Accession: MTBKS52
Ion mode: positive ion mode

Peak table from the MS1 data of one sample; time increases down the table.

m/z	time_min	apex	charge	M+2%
592.564	14.61	3.0e1	-	-
508.473	14.61	2.9e1	-	-
165.986	14.61	1.9e1	-	-
521.470	14.61	1.9e1	-	-
641.120	14.61	1.8e1	-	-
563.524	14.61	1.3e1	-	-
543.201	14.61	1.1e1	-	-
564.538	14.62	3.4e1	-	-
527.228	14.62	3.3e1	-	-
538.530	14.62	3.1e1	-	-
186.981	14.62	3.1e1	-	-
578.558	14.62	2.9e1	1	-
593.577	14.62	1.8e1	-	-
520.488	14.63	2.9e1	-	-
482.466	14.63	2.5e1	-	-
312.258	14.63	2.0e1	-	-
588.543	14.63	1.6e1	-	-
143.957	14.64	6.8e1	-	-
524.515	14.64	2.8e1	-	-
602.565	14.64	2.6e1	-	-
578.192	14.64	2.3e1	-	-
241.882	14.64	1.8e1	-	-
531.379	14.64	1.4e1	-	-
182.961	14.65	5.2e1	-	-
492.447	14.65	3.1e1	-	-
506.469	14.65	3.0e1	-	-
552.542	14.65	2.9e1	-	-
483.269	14.65	2.7e1	-	-
532.479	14.65	2.6e1	-	-
156.989	14.65	1.4e1	-	-
536.184	14.65	1.3e1	-	-
313.265	14.65	5.0e1	-	-
241.888	14.65	2.5e1	-	-
600.560	14.65	2.1e1	-	-
674.642	14.65	1.5e1	-	-
450.403	14.65	1.5e1	-	-
662.633	14.65	1.3e1	-	-
117.965	14.65	1.3e1	-	-
633.612	14.65	1.1e1	-	-
506.250	14.66	5.4e1	-	-
115.963	14.66	2.3e1	-	-
440.421	14.66	1.9e1	-	-
545.485	14.66	1.3e1	-	-
467.443	14.66	1.2e1	-	-
541.186	14.67	4.4e1	-	-
606.591	14.67	3.2e1	-	-
542.447	14.67	1.3e1	-	-
271.090	14.68	3.5e1	-	-
510.496	14.68	2.8e1	-	-
779.539	14.68	2.1e1	-	-
507.264	14.69	4.9e1	-	-
580.565	14.69	2.8e1	-	-
596.593	14.69	2.5e1	-	-
610.623	14.69	2.5e1	-	-
521.476	14.69	1.5e1	-	-
158.956	14.69	1.3e1	-	-
525.522	14.69	1.3e1	-	-
140.990	14.70	5.0e1	-	-
637.301	14.70	4.3e1	1	-
540.540	14.70	2.4e1	-	-
284.912	14.70	2.2e1	-	-
638.644	14.70	1.8e1	-	-
113.961	14.70	1.1e1	-	-
550.534	14.71	3.4e1	-	-
480.446	14.71	2.8e1	-	-
138.975	14.71	2.6e1	-	-
100.008	14.71	2.2e1	-	-
183.965	14.71	1.8e1	-	-
270.089	14.71	4.2e1	-	-
576.542	14.71	2.9e1	-	-
583.592	14.71	1.7e1	-	-
186.978	14.72	3.5e1	-	-
634.617	14.72	2.8e1	-	-
562.528	14.72	2.7e1	-	-
660.629	14.72	1.6e1	-	-
539.528	14.72	1.3e1	-	-
101.005	14.72	1.1e1	-	-
546.492	14.73	2.7e1	-	-
632.599	14.73	2.5e1	-	-
591.551	14.73	1.7e1	-	-
144.984	14.73	1.7e1	-	-
270.599	14.73	1.2e1	-	-
532.484	14.74	2.5e1	-	-
588.556	14.74	2.4e1	-	-
686.644	14.74	1.7e1	-	-
290.602	14.74	1.4e1	-	-
551.527	14.74	1.4e1	-	-
313.270	14.75	4.6e1	-	-
548.513	14.75	2.9e1	-	-
664.648	14.75	1.4e1	-	-
110.013	14.75	1.2e1	-	-
520.477	14.76	3.0e1	-	-
688.670	14.76	1.4e1	-	-
311.250	14.76	4.5e1	-	-
778.538	14.76	3.5e1	-	-
498.491	14.76	1.9e1	1	-
558.497	14.76	1.9e1	-	-
154.965	14.76	1.2e1	-	-
494.466	14.77	4.4e1	-	-
482.453	14.77	3.2e1	-	-
731.433	14.77	3.1e1	-	-
606.602	14.77	3.0e1	-	-
541.179	14.77	2.9e1	-	-
157.080	14.77	2.8e1	-	-
630.583	14.77	2.1e1	-	-
593.556	14.77	1.7e1	-	-
651.662	14.77	1.3e1	-	-
137.965	14.77	1.2e1	-	-
186.981	14.78	3.1e1	-	-
467.265	14.79	2.9e1	-	-
138.972	14.79	2.1e1	-	-
591.564	14.79	1.5e1	-	-
165.984	14.79	1.5e1	-	-
602.568	14.80	2.6e1	-	-
622.615	14.80	2.3e1	-	-
544.488	14.80	2.3e1	-	-
779.529	14.80	2.1e1	-	-
527.221	14.80	1.9e1	-	-
567.563	14.80	1.8e1	-	-
614.554	14.80	1.6e1	-	-
654.594	14.80	1.3e1	-	-
670.599	14.80	1.2e1	-	-
576.549	14.81	3.1e1	-	-
141.953	14.81	2.4e1	-	-
551.524	14.81	1.6e1	-	-
635.616	14.81	1.5e1	-	-
313.269	14.82	4.5e1	-	-
596.613	14.82	2.9e1	-	-
101.070	14.82	2.9e1	-	-
144.978	14.82	2.6e1	-	-
609.593	14.82	2.1e1	-	-
560.511	14.82	2.5e1	-	-
530.478	14.82	1.6e1	-	-
101.508	14.82	1.5e1	-	-
522.489	14.83	4.3e1	-	-
577.537	14.83	2.4e1	-	-
568.564	14.83	2.4e1	-	-
572.514	14.83	1.7e1	-	-
485.470	14.83	1.4e1	-	-
780.524	14.83	1.1e1	-	-
223.984	14.84	3.9e1	-	-
658.622	14.84	1.9e1	-	-
493.447	14.84	1.7e1	-	-
511.504	14.84	1.3e1	-	-
114.011	14.84	1.3e1	-	-
594.589	14.85	3.8e1	-	-
468.447	14.85	3.4e1	-	-
604.577	14.85	2.9e1	-	-
478.430	14.85	2.3e1	-	-
618.575	14.86	3.2e1	-	-
492.451	14.86	3.2e1	-	-
610.616	14.86	2.8e1	-	-
614.581	14.86	1.6e1	-	-
574.530	14.87	3.5e1	-	-
504.449	14.87	2.8e1	-	-
138.975	14.87	2.6e1	-	-
113.958	14.87	1.4e1	-	-
284.907	14.87	3.5e1	-	-
481.461	14.87	2.4e1	-	-
495.463	14.87	2.3e1	-	-
547.494	14.87	2.1e1	-	-
647.630	14.87	1.5e1	-	-
512.504	14.88	3.5e1	-	-
576.539	14.88	3.1e1	-	-
143.066	14.88	1.6e1	-	-
688.678	14.88	1.2e1	-	-
354.920	14.88	1.1e1	-	-
496.484	14.89	4.8e1	-	-
145.954	14.89	3.5e1	-	-
518.468	14.89	3.3e1	-	-
482.462	14.90	4.6e1	-	-
101.504	14.90	1.8e1	-	-
224.990	14.90	1.1e1	-	-
635.619	14.91	1.9e1	-	-
690.669	14.91	1.5e1	-	-
513.511	14.91	1.4e1	-	-
716.704	14.91	1.1e1	-	-
111.518	14.92	6.7e1	-	-
538.531	14.92	5.2e1	-	-
532.489	14.92	3.7e1	-	-
468.451	14.92	3.3e1	-	-
646.615	14.92	2.4e1	-	-
509.486	14.92	2.2e1	-	-
633.615	14.92	1.5e1	-	-
629.590	14.92	1.4e1	-	-
566.559	14.93	4.9e1	-	-
157.077	14.93	3.1e1	-	-
567.569	14.93	2.7e1	-	-
644.609	14.93	2.0e1	-	-
638.625	14.93	1.9e1	-	-
511.507	14.93	1.7e1	-	-
117.957	14.93	1.3e1	-	-
617.571	14.93	1.3e1	-	-
146.974	14.93	1.2e1	-	-
158.960	14.93	1.1e1	-	-
243.881	14.93	7.3e1	-	-
546.496	14.93	5.2e1	-	-
552.537	14.93	3.9e1	-	-
608.606	14.93	3.8e1	-	-
672.649	14.93	2.2e1	-	-
167.991	14.93	1.5e1	-	-
101.964	14.93	1.5e1	-	-
485.282	14.93	1.2e1	-	-
510.495	14.94	5.6e1	-	-
662.648	14.94	2.3e1	-	-
674.633	14.94	1.7e1	-	-
100.957	14.94	1.5e1	-	-
665.675	14.94	1.1e1	-	-
580.567	14.95	5.1e1	-	-
496.475	14.95	4.6e1	-	-
564.543	14.95	4.5e1	-	-
634.619	14.95	4.1e1	-	-
138.971	14.95	2.5e1	-	-
533.490	14.95	1.8e1	-	-
113.963	14.95	1.7e1	-	-
625.646	14.95	1.4e1	-	-
508.478	14.96	4.8e1	-	-
562.531	14.96	4.0e1	-	-
526.520	14.96	3.9e1	-	-
630.593	14.96	3.8e1	-	-
594.581	14.96	3.7e1	-	-
144.983	14.96	3.3e1	-	-
286.903	14.96	1.7e1	-	-
480.454	14.97	4.2e1	-	-
576.548	14.97	4.0e1	-	-
675.643	14.97	1.9e1	-	-
598.523	14.97	1.8e1	-	-
117.961	14.97	1.7e1	-	-
601.531	14.97	1.6e1	-	-
142.991	14.98	3.1e1	-	-
241.881	14.98	2.1e1	-	-
633.604	14.98	1.7e1	-	-
639.655	14.98	1.4e1	-	-
457.314	14.98	1.2e1	-	-
524.503	14.98	4.5e1	1	-
608.617	14.98	4.2e1	-	-
586.527	14.98	3.0e1	-	-
597.603	14.98	1.6e1	-	-
647.440	14.98	1.2e1	-	-
186.980	14.99	5.2e1	-	-
588.533	14.99	3.5e1	-	-
581.577	14.99	2.4e1	-	-
186.973	15.00	4.8e1	-	-
552.535	15.00	4.7e1	-	-
594.596	15.00	4.4e1	-	-
618.602	15.00	3.8e1	-	-
157.081	15.00	3.7e1	-	-
565.548	15.00	2.8e1	-	-
521.475	15.00	2.2e1	-	-
593.574	15.00	2.1e1	-	-
551.536	15.00	1.9e1	-	-
692.676	15.00	1.3e1	-	-
103.951	15.00	1.1e1	-	-
508.487	15.01	6.4e1	-	-
662.628	15.01	3.0e1	-	-
778.520	15.01	2.5e1	-	-
481.445	15.01	1.9e1	-	-
507.461	15.01	1.8e1	-	-
178.990	15.01	1.4e1	-	-
468.445	15.02	2.6e1	-	-
110.016	15.02	2.1e1	-	-
592.571	15.03	5.1e1	-	-
614.560	15.03	2.8e1	-	-
509.475	15.03	2.5e1	-	-
553.551	15.03	2.0e1	-	-
656.606	15.03	1.5e1	-	-
661.645	15.03	1.1e1	-	-
534.490	15.04	6.5e1	-	-
165.988	15.04	4.2e1	-	-
635.629	15.04	2.8e1	-	-
628.575	15.04	2.5e1	-	-
563.530	15.04	2.1e1	-	-
642.593	15.04	1.8e1	-	-
464.412	15.04	1.3e1	-	-
243.883	15.04	7.3e1	-	-
506.469	15.04	4.9e1	-	-
636.632	15.04	3.8e1	-	-
146.981	15.04	2.3e1	-	-
672.632	15.04	2.1e1	-	-
582.590	15.05	5.1e1	-	-
554.554	15.05	4.7e1	-	-
494.467	15.05	4.3e1	-	-
568.582	15.05	3.7e1	-	-
593.588	15.05	2.6e1	-	-
525.500	15.05	2.6e1	-	-
313.259	15.05	2.5e1	-	-
453.779	15.05	2.3e1	-	-
511.501	15.05	2.3e1	-	-
154.968	15.05	1.3e1	-	-
612.519	15.05	1.2e1	-	-
507.265	15.06	5.2e1	-	-
602.559	15.06	3.7e1	-	-
495.473	15.06	2.8e1	-	-
779.515	15.06	2.7e1	-	-
137.963	15.06	2.4e1	-	-
569.572	15.06	2.4e1	-	-
609.592	15.06	2.3e1	-	-
117.961	15.06	2.1e1	-	-
536.511	15.07	5.9e1	-	-
110.019	15.07	3.3e1	-	-
535.500	15.07	2.4e1	-	-
690.678	15.07	1.9e1	-	-
457.334	15.07	1.5e1	-	-
112.515	15.08	7.3e1	-	-
576.549	15.08	5.5e1	-	-
413.304	15.08	4.2e1	-	-
558.502	15.08	3.0e1	-	-
658.612	15.08	3.0e1	-	-
630.574	15.08	2.9e1	-	-
284.908	15.08	2.5e1	-	-
678.688	15.08	2.4e1	-	-
143.069	15.08	2.1e1	-	-
661.626	15.08	1.9e1	-	-
670.644	15.08	1.3e1	-	-
572.513	15.09	2.5e1	-	-
518.472	15.09	4.3e1	-	-
662.651	15.09	3.1e1	-	-
567.557	15.09	2.6e1	-	-
154.971	15.09	1.7e1	-	-
513.509	15.09	1.6e1	-	-
689.672	15.09	1.4e1	-	-
550.528	15.10	6.1e1	-	-
578.561	15.10	5.4e1	-	-
622.621	15.10	4.8e1	-	-
507.260	15.10	3.8e1	-	-
480.456	15.10	3.6e1	-	-
586.526	15.10	3.1e1	-	-
554.428	15.10	3.1e1	-	-
735.464	15.10	2.3e1	-	-
178.985	15.10	1.4e1	-	-
113.516	15.10	1.3e1	-	-
632.609	15.11	4.8e1	-	-
506.460	15.11	4.5e1	-	-
582.578	15.11	4.1e1	-	-
518.461	15.11	4.1e1	-	-
114.014	15.11	3.0e1	-	-
686.645	15.11	2.0e1	-	-
613.535	15.11	1.5e1	-	-
540.542	15.12	5.6e1	-	-
650.647	15.12	3.6e1	-	-
624.624	15.12	3.5e1	-	-
536.503	15.13	6.1e1	-	-
552.536	15.13	5.9e1	-	-
590.553	15.13	5.1e1	-	-
648.629	15.13	4.0e1	-	-
646.611	15.13	3.9e1	-	-
600.537	15.13	2.9e1	-	-
495.463	15.13	2.2e1	-	-
509.493	15.13	2.0e1	-	-
603.550	15.13	2.0e1	-	-
472.471	15.13	1.3e1	-	-
604.576	15.14	5.1e1	-	-
115.964	15.14	5.1e1	-	-
512.507	15.14	4.8e1	-	-
617.570	15.14	1.8e1	-	-
481.437	15.14	1.6e1	-	-
291.879	15.14	1.3e1	-	-
524.511	15.15	6.3e1	-	-
560.510	15.15	4.4e1	-	-
632.600	15.15	4.3e1	-	-
110.017	15.15	3.5e1	-	-
496.475	15.15	5.2e1	-	-
634.627	15.15	4.8e1	-	-
142.987	15.15	4.3e1	-	-
468.449	15.15	3.5e1	-	-
577.534	15.15	3.1e1	-	-
614.545	15.15	3.0e1	-	-
544.485	15.15	2.9e1	-	-
495.473	15.15	2.2e1	-	-
167.983	15.15	1.9e1	-	-
620.600	15.16	5.9e1	-	-
664.652	15.16	4.3e1	-	-
498.498	15.16	4.1e1	-	-
630.590	15.16	3.4e1	-	-
616.584	15.16	3.2e1	-	-
581.567	15.16	2.4e1	-	-
542.561	15.16	2.0e1	-	-
552.544	15.17	5.7e1	-	-
186.978	15.17	5.5e1	-	-
138.973	15.17	4.3e1	-	-
662.652	15.17	3.9e1	-	-
245.883	15.17	3.4e1	-	-
567.562	15.17	3.1e1	-	-
593.575	15.17	2.9e1	-	-
256.904	15.17	2.1e1	-	-
483.470	15.17	2.0e1	-	-
113.963	15.17	1.9e1	-	-
696.631	15.17	1.7e1	-	-
773.507	15.17	1.4e1	-	-
274.895	15.17	1.2e1	-	-
145.954	15.18	6.4e1	-	-
223.987	15.18	6.1e1	-	-
622.609	15.18	5.9e1	-	-
157.081	15.18	5.2e1	-	-
537.511	15.18	3.3e1	-	-
497.482	15.18	2.3e1	-	-
633.593	15.18	2.0e1	-	-
499.491	15.18	1.6e1	-	-
338.332	15.18	1.3e1	-	-
596.604	15.19	5.3e1	-	-
